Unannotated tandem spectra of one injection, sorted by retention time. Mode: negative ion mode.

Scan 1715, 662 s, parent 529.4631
529.463 100
528.448 3

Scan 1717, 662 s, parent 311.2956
311.297 100
126.906 9

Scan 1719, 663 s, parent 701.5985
643.576 11
642.576 47
641.572 100
312.288 1

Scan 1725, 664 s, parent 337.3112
337.310 100
307.957 21

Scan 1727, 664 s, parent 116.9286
116.928 100
100.926 37

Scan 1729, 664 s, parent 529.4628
529.462 100
312.290 2

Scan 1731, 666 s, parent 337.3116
337.311 100
241.216 12

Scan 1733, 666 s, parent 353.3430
353.345 100
260.208 13
126.906 13

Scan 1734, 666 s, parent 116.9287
116.929 100
100.926 32

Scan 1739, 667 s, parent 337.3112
337.309 100
320.304 18

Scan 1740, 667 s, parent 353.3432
353.342 100
116.928 11

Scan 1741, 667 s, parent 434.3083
338.316 46
337.314 100
312.290 43

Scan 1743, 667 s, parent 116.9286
116.929 100
100.926 51

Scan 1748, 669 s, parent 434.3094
337.313 82
312.294 100

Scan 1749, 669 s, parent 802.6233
802.625 100
531.371 15
311.256 16
130.944 22
126.903 39

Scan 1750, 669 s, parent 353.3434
353.344 100
306.195 20

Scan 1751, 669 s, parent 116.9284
116.928 100
100.926 35

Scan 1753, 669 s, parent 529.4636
529.463 100
311.294 2

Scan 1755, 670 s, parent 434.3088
328.157 100
281.250 89

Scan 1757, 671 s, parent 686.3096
643.559 3
642.574 25
641.571 100
372.755 3
353.346 3
312.288 3

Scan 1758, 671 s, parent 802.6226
802.625 100
301.219 17
281.246 21
126.906 21
116.929 17

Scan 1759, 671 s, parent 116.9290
116.929 100
100.934 7
100.926 53

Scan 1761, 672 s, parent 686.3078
642.575 45
641.571 100
210.994 3
134.895 5

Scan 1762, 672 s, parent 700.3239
643.578 2
642.577 35
641.573 100
641.500 1
476.280 1
313.295 2
312.292 4

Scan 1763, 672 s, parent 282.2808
281.250 100

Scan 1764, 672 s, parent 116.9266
116.928 100
100.926 47

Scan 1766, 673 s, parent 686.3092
642.572 22
642.541 3
641.573 100
357.279 3
312.290 2
134.895 5

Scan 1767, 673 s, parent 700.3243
643.571 1
642.576 29
641.572 100
516.291 1
496.284 1
456.273 1
312.291 5
264.988 1

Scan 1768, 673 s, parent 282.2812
237.097 100
101.195 88

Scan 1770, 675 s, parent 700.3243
643.577 2
642.575 30
641.573 100
516.290 1
496.285 1
476.280 2
313.293 2
312.290 7

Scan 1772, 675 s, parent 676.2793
617.481 75
615.332 74
284.291 70
283.285 72
126.906 100

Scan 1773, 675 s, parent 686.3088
642.576 33
641.573 100
476.265 3
313.296 3
312.291 7

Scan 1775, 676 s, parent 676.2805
363.179 100
284.287 100

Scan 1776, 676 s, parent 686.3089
642.575 41
641.573 100
496.277 3
357.286 4
324.255 3
312.290 8
281.247 5
134.894 4

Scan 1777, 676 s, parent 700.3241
643.581 2
642.574 32
641.573 100
516.284 1
496.281 2
476.276 2
456.270 1
313.295 2
312.292 6

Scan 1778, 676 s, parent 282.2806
281.253 100

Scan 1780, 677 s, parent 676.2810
126.906 100

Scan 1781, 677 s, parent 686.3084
642.573 22
641.575 100
534.300 4
436.257 3
329.289 3
312.295 6

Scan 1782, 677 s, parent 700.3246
643.573 1
642.576 30
641.574 100
516.283 1
496.281 3
476.277 2
426.283 1
405.041 1
313.295 2
312.292 10
305.004 2
264.991 1

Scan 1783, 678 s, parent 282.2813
282.277 100

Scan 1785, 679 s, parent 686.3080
642.573 33
641.572 100
540.260 4
313.300 3
312.290 10

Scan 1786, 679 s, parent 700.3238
643.582 1
643.561 1
642.574 40
642.132 1
642.114 1
641.573 100
496.281 1
476.275 2
393.295 1
313.295 2
312.291 11
242.988 1
227.184 1

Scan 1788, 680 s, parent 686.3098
642.575 24
641.574 100
312.290 6
134.895 6

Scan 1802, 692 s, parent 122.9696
122.969 100

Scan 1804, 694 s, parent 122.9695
122.970 100

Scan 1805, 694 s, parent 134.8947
134.895 100

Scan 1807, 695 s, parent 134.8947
134.895 100

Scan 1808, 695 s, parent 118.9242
118.924 55
101.924 20
100.926 100

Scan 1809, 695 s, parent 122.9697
122.969 100

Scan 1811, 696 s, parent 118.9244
118.924 100
100.926 29

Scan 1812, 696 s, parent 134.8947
134.895 100

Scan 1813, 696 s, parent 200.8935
200.894 90
100.967 100

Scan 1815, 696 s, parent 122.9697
122.967 100

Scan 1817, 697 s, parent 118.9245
118.925 100
101.924 17
100.926 38

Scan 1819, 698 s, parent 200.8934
200.892 100
100.968 94

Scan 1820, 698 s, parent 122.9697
122.970 100

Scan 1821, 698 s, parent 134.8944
134.894 100
100.927 13

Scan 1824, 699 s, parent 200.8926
200.894 100
100.968 57

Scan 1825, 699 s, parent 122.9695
122.970 100

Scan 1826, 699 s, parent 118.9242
118.924 100
101.924 17
100.927 36

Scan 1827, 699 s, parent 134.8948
134.895 100
100.926 11

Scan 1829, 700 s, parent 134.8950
134.894 100

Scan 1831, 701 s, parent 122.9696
122.969 100

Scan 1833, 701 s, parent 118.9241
118.925 100
101.923 11
100.926 26

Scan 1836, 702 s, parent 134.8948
134.894 100

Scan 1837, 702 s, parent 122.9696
122.970 100

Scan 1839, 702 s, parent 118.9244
118.925 100
101.926 10
100.925 33

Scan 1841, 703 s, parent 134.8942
134.894 100

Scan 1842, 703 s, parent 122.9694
122.969 100

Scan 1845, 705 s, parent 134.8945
134.894 100
100.924 8

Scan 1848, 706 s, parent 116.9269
116.929 100
100.926 46

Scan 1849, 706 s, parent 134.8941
134.895 100

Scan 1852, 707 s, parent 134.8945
134.894 100

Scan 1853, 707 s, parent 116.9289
116.929 100
100.925 52

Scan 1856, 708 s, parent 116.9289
116.929 100
100.926 48

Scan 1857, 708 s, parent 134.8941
134.894 100
100.926 14

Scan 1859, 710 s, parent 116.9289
116.929 100
100.926 15

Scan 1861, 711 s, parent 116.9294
116.929 100
100.926 18

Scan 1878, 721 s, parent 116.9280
116.929 100
100.926 41

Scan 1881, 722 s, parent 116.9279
116.928 100
100.926 52

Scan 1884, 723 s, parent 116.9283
116.929 100
100.926 45

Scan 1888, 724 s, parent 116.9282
116.928 100
100.926 25

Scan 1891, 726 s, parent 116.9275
116.929 100
100.927 42

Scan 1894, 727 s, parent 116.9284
116.928 100
100.927 36

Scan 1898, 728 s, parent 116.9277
116.928 100
100.926 67

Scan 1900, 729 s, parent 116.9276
116.928 100
100.926 46

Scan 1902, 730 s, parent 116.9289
116.929 100
100.925 36

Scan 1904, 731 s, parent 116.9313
116.929 100
100.926 35

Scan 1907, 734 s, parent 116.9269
116.929 100
100.926 42

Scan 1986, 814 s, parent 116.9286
116.928 100
100.926 27

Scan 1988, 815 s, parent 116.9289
116.929 100
100.926 41

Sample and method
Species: Asparagopsis taxiformis
Acquired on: Bruker timsTOF
Preparation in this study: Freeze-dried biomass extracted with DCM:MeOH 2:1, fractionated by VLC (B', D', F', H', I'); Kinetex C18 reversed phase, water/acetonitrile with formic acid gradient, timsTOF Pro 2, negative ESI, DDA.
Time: Fall
Sampling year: 2021
Material: gametophyte thalli
Sample: month: 10; temp: 27
Data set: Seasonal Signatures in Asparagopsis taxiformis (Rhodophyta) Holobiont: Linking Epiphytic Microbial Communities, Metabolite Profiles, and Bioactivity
